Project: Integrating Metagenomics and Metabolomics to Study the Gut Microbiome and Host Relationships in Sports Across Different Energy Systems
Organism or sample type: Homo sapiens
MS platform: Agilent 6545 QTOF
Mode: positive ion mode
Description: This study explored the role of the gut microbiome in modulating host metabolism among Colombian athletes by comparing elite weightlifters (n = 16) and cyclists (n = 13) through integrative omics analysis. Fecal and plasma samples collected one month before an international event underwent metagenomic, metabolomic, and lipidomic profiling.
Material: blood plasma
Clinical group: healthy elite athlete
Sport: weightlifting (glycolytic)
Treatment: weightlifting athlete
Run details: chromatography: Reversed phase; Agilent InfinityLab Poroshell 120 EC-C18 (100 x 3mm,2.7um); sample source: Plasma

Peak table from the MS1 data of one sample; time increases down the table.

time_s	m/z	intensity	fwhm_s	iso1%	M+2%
987	526.888	3.0e3	4	-	-
987	850.605	1.8e3	31	-	-
987	285.335	1.5e3	17	-	-
988	436.364	6.1e3	5	-	-
988	818.568	3.3e3	12	-	-
988	155.071	1.8e3	15	-	-
988	794.058	1.8e3	9	-	-
988	849.622	1.5e3	9	-	-
989	1008.742	3.8e3	5	-	-
990	821.625	5.9e3	133	-	-
990	720.556	4.1e3	153	36	-
990	319.299	3.5e3	4	-	-
990	504.874	3.3e3	4	56	-
990	635.484	2.3e3	29	-	-
990	610.504	1.9e3	7	-	-
991	767.539	6.3e3	18	-	-
991	71.086	5.0e3	24	-	-
991	773.622	4.8e3	31	-	-
991	441.299	4.4e3	5	-	-
991	816.625	3.2e3	19	-	-
991	992.745	3.1e3	15	69	-
991	855.580	2.4e3	57	-	-
991	549.451	2.4e3	34	-	-
991	840.639	2.0e3	38	-	-
991	842.604	2.0e3	13	-	-
991	755.576	1.7e3	14	-	-
991	682.513	1.7e3	7	-	-
991	770.510	1.7e3	5	-	-
991	533.456	1.7e3	7	-	-
991	851.666	1.6e3	8	-	-
991	116.972	1.5e3	7	-	-
992	491.374	5.8e3	5	42	-
992	964.717	4.5e3	5	-	-
992	452.396	4.3e3	11	-	-
992	123.117	4.1e3	4	-	-
992	295.227	4.1e3	11	-	-
992	457.351	2.5e3	9	-	-
992	543.403	2.4e3	16	-	-
992	756.637	2.4e3	10	-	-
992	628.513	2.3e3	12	-	-
